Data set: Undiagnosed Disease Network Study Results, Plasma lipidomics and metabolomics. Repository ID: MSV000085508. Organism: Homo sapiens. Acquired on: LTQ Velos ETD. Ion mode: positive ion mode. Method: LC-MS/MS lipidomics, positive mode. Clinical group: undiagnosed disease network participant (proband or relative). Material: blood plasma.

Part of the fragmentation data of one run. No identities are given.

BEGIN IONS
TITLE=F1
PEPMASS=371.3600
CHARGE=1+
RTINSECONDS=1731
161.1961 38
204.2021 34
216.2096 40
234.2477 36
243.2671 52
244.2276 100
258.2319 65
260.2541 64
274.2625 52
288.2368 59
END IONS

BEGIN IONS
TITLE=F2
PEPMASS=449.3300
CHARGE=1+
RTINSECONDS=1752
149.0234 69
150.0263 46
169.9655 25
231.9817 33
232.9839 63
250.9951 33
288.0427 40
289.0464 100
293.0049 41
307.0583 81
END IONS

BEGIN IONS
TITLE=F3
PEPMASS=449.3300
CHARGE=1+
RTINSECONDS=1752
141.1100 53
142.1231 61
290.2101 66
291.1933 100
308.2777 19
309.2946 35
389.2613 22
391.2147 22
393.0787 41
431.4384 45
END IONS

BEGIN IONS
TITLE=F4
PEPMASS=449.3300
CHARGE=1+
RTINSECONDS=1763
149.0235 58
150.0262 30
231.9813 37
232.9845 62
250.9925 35
288.0438 29
289.0470 100
293.0039 30
307.0566 58
318.9823 35
END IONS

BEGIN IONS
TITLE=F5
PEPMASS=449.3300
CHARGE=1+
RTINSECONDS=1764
141.1341 40
142.1711 34
289.1351 29
290.2342 35
291.2004 34
293.0860 20
389.3242 19
393.1327 30
431.2867 28
449.3242 100
END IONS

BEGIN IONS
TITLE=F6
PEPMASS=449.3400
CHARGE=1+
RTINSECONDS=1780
149.0229 36
150.0261 21
231.9818 43
232.9831 52
250.9944 32
288.0442 33
289.0458 100
293.0030 25
307.0575 49
318.9803 24
END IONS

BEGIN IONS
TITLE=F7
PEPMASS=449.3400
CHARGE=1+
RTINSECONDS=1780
85.0560 33
86.1227 35
99.1228 40
142.1803 64
290.2832 97
291.1837 100
309.2851 48
391.1836 33
393.1085 59
431.3802 79
END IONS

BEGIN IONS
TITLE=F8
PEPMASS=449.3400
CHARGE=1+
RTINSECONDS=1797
149.0228 46
150.0258 31
231.9824 54
232.9839 94
249.9916 36
250.9936 62
289.0462 100
293.0036 36
307.0568 76
318.9824 27
END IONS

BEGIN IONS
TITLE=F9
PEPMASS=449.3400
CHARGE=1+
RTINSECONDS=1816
149.0234 35
150.0261 26
231.9812 37
232.9832 51
250.9944 39
288.0467 30
289.0457 100
293.0043 36
307.0572 65
318.9834 23
END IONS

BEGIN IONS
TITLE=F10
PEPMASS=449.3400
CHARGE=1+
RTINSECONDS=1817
141.1128 100
289.1836 49
290.1412 98
291.1444 95
293.0479 37
309.2451 34
389.1956 46
391.2149 46
393.1144 39
431.4052 84
END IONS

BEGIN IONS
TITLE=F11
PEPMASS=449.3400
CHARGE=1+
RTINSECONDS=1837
149.0223 38
150.0262 26
231.9822 35
232.9828 43
249.9929 19
250.9936 32
288.0430 30
289.0461 100
293.0060 27
307.0568 43
END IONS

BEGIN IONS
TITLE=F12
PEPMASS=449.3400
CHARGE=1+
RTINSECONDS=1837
142.1234 53
290.2011 96
291.2232 100
293.0550 45
308.2680 47
309.1364 48
389.1674 53
391.1642 42
393.0849 58
431.2467 63
END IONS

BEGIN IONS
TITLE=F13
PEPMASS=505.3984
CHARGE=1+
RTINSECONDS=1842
365.1660 16
387.0529 15
388.9963 15
420.9981 20
423.1035 24
445.2126 62
447.1089 64
487.2796 100
488.2199 62
496.9497 24
END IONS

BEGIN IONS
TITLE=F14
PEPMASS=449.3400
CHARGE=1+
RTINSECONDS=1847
149.0241 44
150.0275 36
231.9816 35
232.9826 64
250.9939 52
288.0427 50
289.0460 100
293.0027 33
307.0565 79
318.9823 39
END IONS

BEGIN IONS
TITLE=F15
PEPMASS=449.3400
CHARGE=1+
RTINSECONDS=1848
99.0998 46
141.0404 69
142.1773 79
289.0913 54
290.1652 96
291.1671 100
389.2010 45
391.1797 53
393.0278 47
431.3425 66
END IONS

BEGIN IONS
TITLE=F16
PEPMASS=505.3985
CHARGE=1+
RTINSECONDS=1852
387.0367 32
417.3327 16
419.9920 26
423.0492 16
445.3087 43
447.0532 40
447.8221 18
469.2514 19
487.2490 100
488.2403 52
END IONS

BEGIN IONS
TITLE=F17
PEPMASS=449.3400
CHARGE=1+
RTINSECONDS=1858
149.0234 52
150.0259 18
231.9823 25
232.9842 56
249.9923 21
288.0464 33
289.0461 100
293.0046 25
307.0572 44
318.9851 24
END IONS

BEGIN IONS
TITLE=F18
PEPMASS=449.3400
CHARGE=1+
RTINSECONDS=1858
85.1041 39
141.1359 79
142.0772 73
289.3609 40
290.1940 100
291.2179 80
292.9734 38
389.0920 61
391.0430 41
431.2544 66
END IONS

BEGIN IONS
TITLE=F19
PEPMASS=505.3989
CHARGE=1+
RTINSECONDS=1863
252.9582 15
379.1321 12
387.0108 21
422.9111 15
431.2881 21
445.1594 66
446.2071 19
447.1342 32
487.4406 100
488.4681 21
END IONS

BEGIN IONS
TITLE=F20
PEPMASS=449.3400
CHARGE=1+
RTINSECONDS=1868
149.0228 41
150.0256 23
231.9809 24
232.9832 42
250.9948 23
288.0454 27
289.0463 100
293.0053 20
306.0551 14
307.0573 46
END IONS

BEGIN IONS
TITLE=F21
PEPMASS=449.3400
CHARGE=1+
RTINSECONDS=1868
141.1770 63
289.0067 46
290.1670 76
291.2143 100
309.1919 37
389.0908 42
391.0107 45
393.0953 46
431.3091 44
432.4501 37
END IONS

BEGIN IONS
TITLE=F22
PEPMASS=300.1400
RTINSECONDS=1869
120.9820 19
216.2760 58
235.9991 95
244.2668 23
245.1754 28
266.2500 37
282.2936 100
END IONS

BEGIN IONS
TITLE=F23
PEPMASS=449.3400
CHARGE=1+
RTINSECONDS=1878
149.0230 46
150.0266 48
231.9813 35
232.9846 60
250.9935 37
288.0450 27
289.0456 100
293.0037 25
307.0565 47
311.0167 23
END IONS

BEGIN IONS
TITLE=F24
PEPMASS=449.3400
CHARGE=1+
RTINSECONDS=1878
84.9970 45
141.1165 92
290.1405 92
291.1111 100
308.1554 39
309.1913 68
388.8921 44
391.1190 44
393.0551 51
431.2677 61
END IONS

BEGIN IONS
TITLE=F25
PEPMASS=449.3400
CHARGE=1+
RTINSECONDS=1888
149.0228 62
150.0271 39
232.9828 48
250.9944 39
288.0452 43
289.0467 100
293.0051 31
306.0525 33
307.0565 62
318.9842 27
END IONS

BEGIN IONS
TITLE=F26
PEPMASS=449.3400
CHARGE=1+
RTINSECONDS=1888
141.1695 86
142.1576 50
290.2394 100
291.2595 50
308.2306 29
309.2057 42
390.1010 32
391.1935 34
393.1744 49
431.1464 40
END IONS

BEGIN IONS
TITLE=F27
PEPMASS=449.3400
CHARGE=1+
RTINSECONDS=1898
149.0234 27
150.0267 20
231.9821 27
232.9824 42
250.9938 26
288.0450 31
289.0458 100
292.0012 16
293.0065 21
307.0575 43
END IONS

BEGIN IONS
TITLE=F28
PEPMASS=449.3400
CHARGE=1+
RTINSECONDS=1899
142.1652 76
289.1675 46
290.1245 73
291.1469 100
308.2667 34
309.2630 41
389.2580 67
391.1119 51
393.1657 54
431.2962 89
END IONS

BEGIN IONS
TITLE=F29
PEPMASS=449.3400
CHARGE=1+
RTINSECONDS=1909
149.0233 39
150.0259 18
231.9811 22
232.9823 31
250.9928 31
288.0442 25
289.0463 100
306.0567 21
307.0573 43
318.9832 29
END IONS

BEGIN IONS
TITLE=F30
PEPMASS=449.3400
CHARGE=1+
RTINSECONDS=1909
85.1041 28
99.1299 43
289.2579 25
290.2336 100
291.1093 67
309.2528 26
389.2414 41
391.1351 58
393.0898 54
431.4281 83
END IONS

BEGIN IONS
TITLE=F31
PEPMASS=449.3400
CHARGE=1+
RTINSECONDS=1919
149.0236 44
150.0267 36
231.9828 31
232.9842 54
249.9922 25
250.9938 28
288.0433 31
289.0464 100
293.0043 25
307.0577 65
END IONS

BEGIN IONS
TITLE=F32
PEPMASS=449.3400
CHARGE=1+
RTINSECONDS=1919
86.1132 25
100.1148 31
141.1642 82
290.1935 100
291.1157 88
308.1850 27
389.0888 33
391.1069 53
393.1432 36
431.2151 72
END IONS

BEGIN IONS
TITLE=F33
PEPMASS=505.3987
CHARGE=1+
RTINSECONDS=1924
329.2656 12
388.9871 14
423.0530 15
444.4288 13
445.2090 52
447.1487 59
463.1041 11
487.2651 100
488.2743 29
496.7609 13
END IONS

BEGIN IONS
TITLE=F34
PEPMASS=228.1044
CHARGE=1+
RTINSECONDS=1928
167.9915 16
169.1580 8
169.9585 80
182.1266 7
186.0683 30
186.9944 100
187.9931 16
193.1590 8
210.1430 13
210.9678 27
END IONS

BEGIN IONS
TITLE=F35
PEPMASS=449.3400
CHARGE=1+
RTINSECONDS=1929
149.0232 50
150.0270 40
231.9822 40
232.9855 65
250.9936 33
288.0452 44
289.0466 100
293.0056 48
307.0566 64
318.9850 30
END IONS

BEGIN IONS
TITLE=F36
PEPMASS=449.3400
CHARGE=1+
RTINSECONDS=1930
85.1215 28
142.1534 63
289.1292 37
290.2257 100
291.1796 88
309.1978 27
389.2151 49
391.0964 31
393.1296 66
431.3816 47
END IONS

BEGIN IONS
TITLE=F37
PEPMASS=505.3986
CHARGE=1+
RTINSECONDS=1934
329.2893 24
387.2566 29
389.1550 27
422.9903 36
445.1705 56
446.1088 24
447.0542 63
487.4352 100
488.3612 36
496.8137 23
END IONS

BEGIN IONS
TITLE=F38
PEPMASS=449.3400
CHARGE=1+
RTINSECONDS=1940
149.0226 64
150.0260 41
231.9824 52
232.9846 60
250.9946 29
288.0463 34
289.0464 100
293.0060 48
307.0552 66
318.9850 31
END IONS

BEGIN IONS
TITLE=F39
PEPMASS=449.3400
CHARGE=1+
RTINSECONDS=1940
141.1448 38
142.1114 36
289.2680 24
290.1816 46
291.1163 57
308.0875 17
309.1374 18
393.0616 17
431.3520 44
449.3396 100
END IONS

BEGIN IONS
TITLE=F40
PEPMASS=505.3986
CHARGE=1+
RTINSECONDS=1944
329.3125 27
387.1068 24
389.0284 21
419.8715 32
423.0789 47
445.1826 52
447.0946 30
470.2724 19
487.4210 100
488.2619 64
END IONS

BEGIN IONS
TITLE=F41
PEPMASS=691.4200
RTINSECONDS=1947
133.0861 9
239.1288 4
301.1407 15
357.1455 5
413.2657 30
416.1682 3
631.4926 3
647.2595 3
673.4980 100
691.4259 18
END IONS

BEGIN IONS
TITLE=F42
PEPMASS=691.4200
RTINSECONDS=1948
301.1178 26
413.2692 100
413.9532 4
609.0793 2
631.4347 4
632.3943 1
633.4482 4
672.8672 3
673.5632 20
674.4497 4
END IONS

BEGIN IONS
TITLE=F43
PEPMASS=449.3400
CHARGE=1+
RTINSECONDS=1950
149.0233 58
150.0268 38
169.9649 27
231.9819 58
232.9835 55
250.9943 44
288.0450 49
289.0451 100
293.0046 39
307.0572 83
END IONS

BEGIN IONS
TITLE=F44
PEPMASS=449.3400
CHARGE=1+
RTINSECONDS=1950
99.1071 31
142.1567 61
289.1028 51
290.0908 100
291.2182 95
309.1361 35
389.1429 37
391.0661 54
392.9785 48
431.1645 78
END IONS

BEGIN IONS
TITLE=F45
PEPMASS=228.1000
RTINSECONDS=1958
168.0864 31
168.9822 6
169.9420 80
186.1577 21
186.9520 100
188.0166 9
193.2405 9
210.0805 32
210.9575 33
213.0535 7
END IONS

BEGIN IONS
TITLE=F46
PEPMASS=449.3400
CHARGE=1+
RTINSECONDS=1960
149.0233 49
150.0267 33
232.9818 52
250.9933 24
288.0447 27
289.0460 100
290.0483 17
293.0037 24
307.0555 54
337.2313 20
END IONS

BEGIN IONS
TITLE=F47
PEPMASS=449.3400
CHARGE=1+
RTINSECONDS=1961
141.1248 87
142.0865 80
289.1286 60
290.1273 100
291.1970 69
309.1368 32
389.0959 39
390.8911 34
393.1212 67
431.2777 72
END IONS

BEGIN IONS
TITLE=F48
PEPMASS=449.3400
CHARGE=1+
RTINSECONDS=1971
149.0236 42
150.0265 33
231.9815 28
232.9829 41
250.9925 25
288.0457 25
289.0462 100
293.0028 40
307.0566 55
318.9836 31
END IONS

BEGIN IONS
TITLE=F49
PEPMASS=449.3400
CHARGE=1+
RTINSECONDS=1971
141.1205 60
142.1138 75
289.2262 35
290.2518 100
291.1603 86
309.1992 31
367.0926 27
388.9991 30
391.2132 28
393.1135 38
END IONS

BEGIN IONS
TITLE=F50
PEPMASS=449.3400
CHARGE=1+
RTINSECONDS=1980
149.0231 47
150.0256 39
169.9638 21
231.9828 50
232.9820 49
250.9942 44
288.0477 26
289.0453 100
293.0017 27
307.0551 54
END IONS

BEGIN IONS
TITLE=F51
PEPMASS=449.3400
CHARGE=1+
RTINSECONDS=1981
141.1237 100
142.0801 72
289.0905 51
290.1570 92
291.2223 76
309.2761 42
389.2237 57
391.2277 61
393.0605 60
431.2787 74
END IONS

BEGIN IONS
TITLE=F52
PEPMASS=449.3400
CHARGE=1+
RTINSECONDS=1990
149.0231 35
231.9824 21
232.9834 71
249.9926 22
250.9929 29
288.0465 32
289.0459 100
293.0045 29
307.0568 38
317.9799 21
END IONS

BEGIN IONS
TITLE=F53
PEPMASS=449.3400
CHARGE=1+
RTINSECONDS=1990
141.1094 77
289.2879 42
290.2210 100
291.1209 73
293.0953 36
309.1248 38
389.1372 65
391.0490 44
393.1270 53
431.4336 82
END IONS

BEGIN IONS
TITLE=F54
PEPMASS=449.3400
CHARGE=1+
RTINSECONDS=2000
149.0231 56
150.0262 46
231.9841 30
232.9828 77
250.9937 35
288.0441 27
289.0463 100
307.0559 60
317.9807 27
318.9844 31
END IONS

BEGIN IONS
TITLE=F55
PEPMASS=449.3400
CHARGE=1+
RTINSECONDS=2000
99.0936 33
141.1497 89
142.1371 58
290.0895 70
291.1993 100
308.2342 32
388.9123 41
391.1276 31
393.1281 55
431.2674 47
END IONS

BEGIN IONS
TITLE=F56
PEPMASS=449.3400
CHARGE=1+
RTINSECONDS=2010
149.0231 37
150.0266 51
231.9819 39
232.9848 38
250.9945 41
288.0434 23
289.0466 100
293.0074 30
306.0543 23
307.0587 42
END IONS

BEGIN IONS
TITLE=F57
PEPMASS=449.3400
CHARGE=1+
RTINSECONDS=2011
85.1160 28
141.1114 78
289.1396 48
290.2050 100
291.1442 91
309.3321 36
389.0707 25
391.0844 48
393.0069 45
431.3706 78
END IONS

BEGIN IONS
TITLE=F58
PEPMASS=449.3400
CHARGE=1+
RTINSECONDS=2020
149.0233 43
150.0269 23
231.9819 22
232.9825 32
249.9915 23
250.9928 36
289.0462 100
293.0067 34
307.0573 44
311.0139 24
END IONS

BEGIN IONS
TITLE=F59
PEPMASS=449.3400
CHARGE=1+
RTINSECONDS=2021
141.1779 100
142.0618 60
289.0444 44
290.0817 80
291.1046 97
308.1688 46
389.2536 33
391.0981 40
393.0532 42
431.3908 47
END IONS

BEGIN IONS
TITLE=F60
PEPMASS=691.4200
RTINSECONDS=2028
133.0856 3
296.0027 3
301.1403 17
375.9735 3
403.0339 3
413.2653 25
657.3276 3
673.4991 100
684.3605 3
691.4246 14
END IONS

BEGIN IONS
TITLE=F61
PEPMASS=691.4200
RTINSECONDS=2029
301.1337 23
413.2838 100
609.1605 2
630.7140 1
631.5976 4
633.2272 4
672.6586 2
673.5660 18
674.4835 5
END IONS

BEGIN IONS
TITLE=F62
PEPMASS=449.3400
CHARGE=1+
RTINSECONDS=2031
104.0716 20
149.0237 39
150.0262 32
231.9828 52
232.9838 51
250.9940 35
288.0419 23
289.0464 100
307.0569 53
318.9850 21
END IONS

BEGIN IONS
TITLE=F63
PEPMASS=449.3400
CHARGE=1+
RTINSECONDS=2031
142.1173 72
289.2512 31
290.1940 93
291.1261 100
309.2485 38
366.9577 29
389.0071 63
391.0774 47
393.0846 56
431.4035 74
END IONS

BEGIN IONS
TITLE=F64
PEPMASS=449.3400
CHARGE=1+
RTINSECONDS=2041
149.0232 69
150.0263 37
231.9817 33
232.9801 50
250.9947 44
288.0432 34
289.0461 100
293.0078 30
307.0565 60
318.9835 30
END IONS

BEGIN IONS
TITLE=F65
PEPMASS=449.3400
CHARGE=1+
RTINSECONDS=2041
85.0546 43
141.1105 90
290.1541 100
291.1931 69
308.2090 31
309.1795 33
389.1106 32
391.0197 39
393.2275 46
431.3368 46
END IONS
